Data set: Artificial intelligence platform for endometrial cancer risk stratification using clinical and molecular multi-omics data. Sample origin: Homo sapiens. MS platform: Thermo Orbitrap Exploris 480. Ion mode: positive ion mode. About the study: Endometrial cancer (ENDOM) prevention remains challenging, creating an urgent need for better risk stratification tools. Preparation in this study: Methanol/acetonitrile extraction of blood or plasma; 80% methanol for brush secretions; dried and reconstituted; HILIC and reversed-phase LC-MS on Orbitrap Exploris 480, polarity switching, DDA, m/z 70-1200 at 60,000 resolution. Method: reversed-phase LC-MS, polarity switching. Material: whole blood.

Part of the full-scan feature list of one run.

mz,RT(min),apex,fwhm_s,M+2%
246.243,5.74,1.1e7,4,-
331.205,5.76,1.2e7,5,5
299.139,5.77,6.8e6,16,-
202.216,5.81,7.6e6,4,-
102.128,5.83,4.6e7,15,-
247.001,5.93,9.1e6,5,-
102.128,5.98,5.0e7,9,-
118.123,5.98,3.3e7,60,-
314.233,5.99,2.6e7,4,2
102.128,6.05,5.2e7,6,-
88.112,6.05,1.3e7,34,-
74.060,6.08,9.3e6,37,-
299.139,6.09,7.9e6,12,-
238.178,6.09,7.7e6,4,-
262.238,6.10,1.0e7,4,-
314.233,6.13,7.8e6,4,-
74.060,6.19,1.0e7,8,-
585.270,6.24,1.8e7,5,9
102.128,6.27,6.2e7,9,-
118.123,6.27,4.0e7,9,-
328.248,6.27,1.0e7,4,-
74.060,6.30,1.1e7,5,-
102.128,6.31,6.6e7,5,-
88.112,6.31,1.6e7,11,-
316.248,6.32,3.9e7,4,2
274.274,6.35,7.1e7,4,2
266.173,6.35,3.9e7,4,-
777.693,6.35,8.2e6,5,-
244.191,6.35,7.7e6,3,-
226.180,6.36,5.0e7,4,-
118.123,6.36,4.3e7,5,-
198.185,6.36,7.4e6,3,-
255.207,6.37,2.9e7,4,-
277.189,6.37,2.8e7,4,-
132.138,6.41,3.6e7,57,-
230.248,6.42,4.8e7,4,-
118.123,6.45,4.4e7,5,-
88.112,6.45,1.6e7,8,-
74.060,6.45,1.1e7,9,-
288.290,6.48,6.4e7,4,2
74.060,6.54,1.1e7,5,-
250.178,6.58,1.3e7,4,-
228.196,6.58,1.0e7,4,-
102.128,6.59,7.7e7,16,-
118.123,6.59,4.9e7,5,-
132.138,6.59,4.1e7,8,-
74.060,6.59,1.3e7,3,-
414.300,6.59,1.1e7,4,4
285.071,6.61,1.6e7,4,-
263.089,6.61,9.1e6,3,-
181.086,6.62,8.8e7,3,-
223.097,6.62,1.7e7,3,-
158.154,6.62,1.4e7,5,-
288.290,6.63,8.4e7,4,2
437.148,6.63,8.4e6,5,35
342.264,6.64,1.1e7,5,-
102.128,6.65,7.8e7,3,-
413.137,6.72,7.8e6,5,-
102.128,6.73,8.3e7,7,-
601.265,6.73,1.7e7,5,9
299.139,6.73,1.2e7,4,-
304.300,6.75,5.2e7,7,2
412.284,6.76,2.1e7,5,-
488.298,6.76,1.4e7,5,5
430.295,6.76,1.1e7,5,-
376.259,6.77,1.1e8,4,3
477.379,6.77,2.2e7,4,5
398.241,6.77,1.8e7,4,-
393.286,6.77,1.3e7,4,-
434.312,6.77,1.2e7,4,16
463.364,6.77,9.1e6,3,-
116.107,6.78,2.1e7,74,-
290.269,6.80,8.2e7,5,2
286.144,6.85,2.3e7,4,2
74.060,6.85,1.3e7,16,-
102.091,6.86,8.0e6,7,-
512.334,6.89,2.9e7,6,6
116.107,6.89,2.2e7,6,-
302.305,6.89,1.6e7,5,-
534.316,6.89,8.5e6,6,-
102.128,6.90,9.3e7,7,-
304.285,6.90,9.7e6,4,-
118.123,6.92,5.8e7,5,-
368.279,6.92,1.8e7,4,3
74.060,6.92,1.4e7,8,-
462.267,6.93,6.4e6,5,-
258.279,6.97,8.0e6,5,-
88.112,6.99,2.2e7,30,-
344.279,7.00,1.5e7,4,3
102.128,7.03,9.7e7,10,-
118.122,7.03,5.9e7,5,-
74.060,7.03,1.5e7,4,-
316.321,7.04,1.6e7,5,2
102.091,7.06,8.6e6,4,-
583.255,7.08,2.0e7,5,7
415.211,7.10,3.6e7,4,4
118.123,7.11,6.1e7,5,-
473.264,7.11,2.5e7,4,7
437.193,7.11,2.1e7,4,4
102.091,7.11,8.6e6,3,-
102.128,7.15,9.5e7,5,-
304.285,7.15,1.5e7,5,2
316.321,7.16,8.2e6,5,-
74.060,7.17,1.6e7,7,-
102.091,7.18,8.9e6,6,-
88.112,7.19,2.5e7,15,-
102.091,7.21,8.6e6,3,-
358.295,7.21,6.6e6,4,-
86.097,7.27,1.1e7,69,-
414.300,7.28,1.1e8,5,5
118.123,7.28,6.8e7,8,-
132.138,7.28,6.3e7,40,-
472.303,7.28,5.9e7,5,5
432.311,7.28,2.5e7,5,5
494.285,7.28,1.3e7,5,5
339.268,7.28,7.5e6,3,-
102.128,7.29,1.1e8,3,-
370.295,7.30,3.8e7,4,3
118.123,7.31,7.0e7,3,-
209.117,7.32,1.6e7,4,-
118.122,7.41,7.1e7,7,-
132.138,7.41,6.5e7,11,-
86.097,7.41,1.2e7,3,-
540.366,7.42,9.1e6,5,7
396.311,7.45,8.0e6,4,-
414.300,7.46,1.8e7,5,-
472.303,7.46,8.7e6,5,5
464.283,7.47,2.1e7,5,4
74.060,7.47,1.7e7,7,-
118.123,7.48,7.2e7,3,-
88.112,7.48,2.8e7,8,-
318.300,7.50,2.3e7,5,2
102.128,7.54,1.2e8,15,-
88.112,7.54,3.0e7,3,-
116.107,7.59,2.7e7,40,-
88.112,7.60,3.0e7,3,-
118.122,7.66,7.7e7,10,-
74.060,7.66,1.7e7,12,-
372.311,7.66,1.1e7,3,4
464.283,7.66,6.9e6,5,-
132.138,7.67,6.8e7,11,-
88.112,7.67,3.2e7,6,-
86.097,7.70,1.2e7,21,-
88.112,7.73,3.2e7,3,-
102.128,7.74,1.3e8,14,-
116.107,7.74,2.8e7,9,-
262.253,7.76,1.1e7,4,-
378.240,7.76,1.0e7,4,-
116.107,7.78,2.8e7,3,-
102.091,7.79,1.1e7,9,-
103.131,7.80,9.2e6,5,-
351.214,7.81,6.7e6,4,-
102.128,7.83,1.4e8,3,-
398.326,7.83,1.7e7,5,3
88.112,7.84,3.4e7,6,-
74.060,7.84,2.0e7,9,-
468.308,7.84,1.5e7,4,5
118.122,7.86,8.4e7,13,-
132.138,7.86,7.5e7,6,-
542.324,7.86,6.2e7,4,6
564.306,7.86,1.7e7,4,-
149.023,7.88,8.9e6,5,-
518.324,7.89,6.0e7,7,6
540.306,7.89,1.6e7,7,-
661.461,7.91,7.2e6,4,-
431.315,7.93,2.5e7,4,5
86.097,7.93,1.6e7,7,-
639.447,7.93,7.2e6,3,-
448.342,7.93,6.4e6,4,-
102.128,7.94,1.7e8,7,-
118.123,7.94,1.0e8,5,-
132.138,7.94,9.0e7,7,-
88.112,7.94,3.8e7,9,-
74.060,7.94,2.3e7,7,-
468.308,7.95,1.8e8,3,5
490.290,7.95,4.2e7,4,4
617.434,7.95,7.7e6,4,-
424.342,7.96,9.3e7,4,4
595.421,7.98,7.4e6,4,-
573.408,8.00,6.8e6,4,-
74.060,8.03,2.0e7,5,-
102.091,8.04,1.2e7,8,-
516.306,8.06,3.5e7,5,-
74.060,8.06,2.3e7,5,-
494.324,8.07,2.4e8,6,4
590.321,8.07,4.4e7,3,7
88.112,8.07,3.9e7,5,-
1061.656,8.07,9.5e6,5,-
568.339,8.09,3.4e8,4,7
118.123,8.10,1.0e8,9,-
86.097,8.10,1.7e7,7,-
542.321,8.12,5.3e7,3,-
1013.656,8.12,1.4e7,3,20
521.343,8.13,1.5e8,4,3
184.073,8.13,5.2e7,4,-
1039.671,8.13,3.1e7,3,17
512.334,8.13,3.1e7,4,5
74.060,8.13,2.0e7,3,-
482.324,8.13,1.4e7,3,-
102.128,8.14,1.8e8,17,-
450.357,8.14,7.0e6,3,-
1037.656,8.15,8.2e6,3,-
864.624,8.15,6.6e6,3,-
544.339,8.16,1.1e9,3,6
526.293,8.16,7.3e7,4,6
1087.672,8.16,6.8e7,3,21
566.321,8.16,6.0e7,4,-
548.275,8.16,7.1e6,3,-
507.248,8.16,6.5e6,3,-
820.599,8.17,9.5e6,3,-
1063.672,8.20,6.4e7,3,20
776.572,8.21,1.2e7,5,-
558.296,8.21,9.0e6,5,-
483.248,8.21,6.8e6,9,-
520.339,8.22,2.3e9,5,5
1039.672,8.22,4.7e8,4,20
542.321,8.22,7.2e7,7,-
115.520,8.22,1.8e7,4,-
637.455,8.22,1.5e7,5,-
115.631,8.22,1.1e7,3,-
1061.654,8.22,9.1e6,5,-
502.328,8.23,2.2e7,5,8
578.392,8.23,7.6e6,5,-
1001.656,8.24,2.5e7,3,16
74.060,8.24,2.5e7,7,-
732.546,8.24,1.9e7,3,12
1089.687,8.24,7.4e6,3,-
482.324,8.25,7.0e7,4,4
502.293,8.25,6.1e7,4,8
570.355,8.25,2.8e7,5,6
400.342,8.26,6.9e7,4,4
524.275,8.26,6.4e6,3,-
688.520,8.27,2.9e7,3,9
119.126,8.27,8.4e6,25,-
86.097,8.29,1.9e7,12,-
102.091,8.29,1.5e7,13,-
478.292,8.30,1.7e8,4,5
337.274,8.30,2.2e7,4,-
955.578,8.30,9.4e6,3,15
460.282,8.30,7.2e6,4,-
644.494,8.31,3.8e7,3,9
500.274,8.31,2.6e7,5,-
528.308,8.32,7.1e6,4,-
600.468,8.34,4.1e7,3,8
508.340,8.34,3.1e7,4,5
605.423,8.34,8.7e6,3,-
426.358,8.35,1.3e8,3,4
102.128,8.36,2.0e8,6,-
88.112,8.36,4.4e7,6,-
568.337,8.36,3.3e7,3,-
146.154,8.36,1.5e7,17,-
546.355,8.38,3.1e8,3,6
570.355,8.38,3.4e7,3,7
133.142,8.38,1.0e7,63,-
1091.703,8.38,6.8e6,3,-
526.431,8.38,6.5e6,9,-
556.442,8.39,5.2e7,4,7
561.397,8.39,8.9e6,4,-
1065.688,8.39,6.8e6,4,15
1041.687,8.40,3.3e7,4,18
1015.671,8.40,1.0e7,4,-
991.672,8.41,2.5e8,3,17
184.073,8.41,1.3e8,5,1
518.321,8.41,5.3e7,12,-
110.186,8.41,9.5e6,3,-
1013.654,8.41,8.4e6,5,-
613.454,8.41,8.4e6,3,-
512.415,8.43,5.7e7,4,5
517.371,8.43,9.3e6,4,-
495.389,8.43,7.6e6,3,-
88.112,8.44,4.8e7,7,-
118.123,8.45,1.1e8,13,-
74.060,8.45,2.5e7,4,-
504.308,8.45,1.1e7,3,-
468.389,8.46,5.3e7,3,4
473.344,8.46,1.8e7,3,-
451.363,8.46,1.3e7,3,-
528.308,8.46,1.3e7,3,-
544.338,8.46,8.8e6,3,-
522.355,8.47,1.0e8,3,-
534.295,8.50,9.2e6,6,-
478.329,8.51,3.5e7,5,-
110.298,8.51,2.0e7,5,-
407.336,8.51,1.2e7,4,-
496.339,8.52,2.7e9,5,5
991.672,8.52,9.7e8,4,18
110.186,8.52,3.6e7,5,-
424.363,8.52,1.7e7,4,-
627.470,8.52,1.3e7,5,-
110.409,8.52,6.8e6,3,-
613.455,8.53,1.7e7,6,-
572.371,8.54,6.4e6,3,-
363.310,8.56,3.4e7,3,-
380.337,8.56,1.3e7,3,-
385.292,8.56,1.0e7,3,-
1017.688,8.57,1.5e8,5,17
653.486,8.58,6.7e6,4,-
522.355,8.60,1.4e9,5,6
1043.703,8.60,2.1e8,4,20
504.344,8.60,1.5e7,5,-
639.470,8.60,1.3e7,4,-
115.968,8.60,8.3e6,4,-
580.409,8.60,6.5e6,5,-
544.337,8.61,3.3e7,6,4
454.293,8.61,2.0e7,4,-
560.311,8.61,6.7e6,5,-
319.284,8.62,1.3e7,3,-
341.266,8.63,6.7e6,3,-
118.123,8.65,1.2e8,9,-
88.112,8.65,5.0e7,13,-
102.128,8.66,2.2e8,3,-
86.097,8.66,2.1e7,17,-
76.076,8.66,6.7e6,11,-
480.309,8.67,5.9e7,3,5
339.289,8.67,8.4e6,4,-
540.366,8.67,7.1e6,4,-
520.340,8.67,7.0e6,21,-
548.371,8.69,7.8e7,4,6
72.081,8.70,7.2e6,11,-
102.128,8.71,2.2e8,3,-
118.123,8.71,1.2e8,6,-
74.060,8.71,2.8e7,6,-
480.345,8.72,1.7e8,4,-
502.327,8.72,7.1e6,3,-
72.081,8.73,6.9e6,5,-
74.060,8.75,2.6e7,3,-
504.342,8.75,7.2e6,5,-
482.360,8.76,1.7e8,4,5
991.713,8.76,6.4e6,3,-
510.355,8.77,1.7e8,4,6
716.551,8.77,9.9e6,3,10
532.337,8.77,8.5e6,4,-
506.360,8.78,2.1e7,4,-
428.373,8.80,1.6e7,5,6
784.584,8.81,3.5e7,20,16
672.525,8.81,1.4e7,3,11
508.376,8.82,1.7e8,4,5
536.371,8.82,8.3e6,4,6
501.394,8.82,7.2e6,4,-
530.358,8.82,6.5e6,5,-
88.112,8.83,5.0e7,5,-
438.298,8.83,1.7e7,3,-
454.389,8.83,6.8e6,4,-
118.123,8.84,1.2e8,5,-
628.499,8.85,1.4e7,4,8
74.060,8.86,2.9e7,5,-
86.097,8.86,2.2e7,7,-
758.569,8.87,9.9e7,14,-
603.292,8.87,1.1e7,3,7
464.313,8.87,1.0e7,3,-
90.091,8.87,6.9e6,14,-
102.128,8.88,2.3e8,15,-
118.123,8.88,1.2e8,3,-
132.138,8.88,1.2e8,26,-
584.473,8.88,1.8e7,3,7
184.073,8.92,3.9e7,4,-
1047.734,8.92,3.4e7,3,19
540.447,8.93,1.9e7,3,5
118.123,8.95,1.2e8,3,-
88.112,8.95,5.1e7,5,-
764.574,8.95,1.1e7,9,15
780.568,8.95,9.3e6,16,82
550.386,8.95,7.4e6,3,-
663.453,8.96,6.9e7,8,12
721.506,8.96,2.4e7,9,13
86.096,8.96,2.1e7,5,-
760.576,8.96,1.4e7,17,-
607.391,8.96,9.3e6,9,12
724.527,8.96,7.6e6,9,12
496.420,8.97,1.5e7,3,-
524.370,9.00,1.4e9,5,5
1047.734,9.00,3.1e8,4,21
546.352,9.00,2.0e7,8,6
641.486,9.00,1.9e7,4,8
506.360,9.00,1.6e7,5,-
116.416,9.00,1.2e7,4,-
655.501,9.00,1.0e7,3,-
116.527,9.00,6.5e6,4,-
562.327,9.01,6.9e6,5,-
452.394,9.03,9.1e6,3,-
1073.750,9.03,8.6e6,3,19
102.128,9.04,2.2e8,5,-
118.123,9.05,1.2e8,6,-
550.386,9.05,3.6e7,4,6
86.097,9.06,2.2e7,4,-
764.574,9.06,8.8e6,6,-
721.506,9.07,1.3e7,6,15
391.341,9.07,9.4e6,3,-
90.091,9.07,7.4e6,4,-
132.138,9.08,1.3e8,8,-
482.324,9.08,3.2e7,3,4
102.128,9.10,2.9e8,7,-
88.112,9.10,6.2e7,11,-
116.107,9.10,5.9e7,37,-
74.060,9.10,3.6e7,6,-
76.076,9.10,8.6e6,24,-
228.196,9.14,5.4e7,4,-
86.097,9.14,3.0e7,3,-
193.159,9.14,8.9e6,4,-
211.169,9.14,8.0e6,4,-
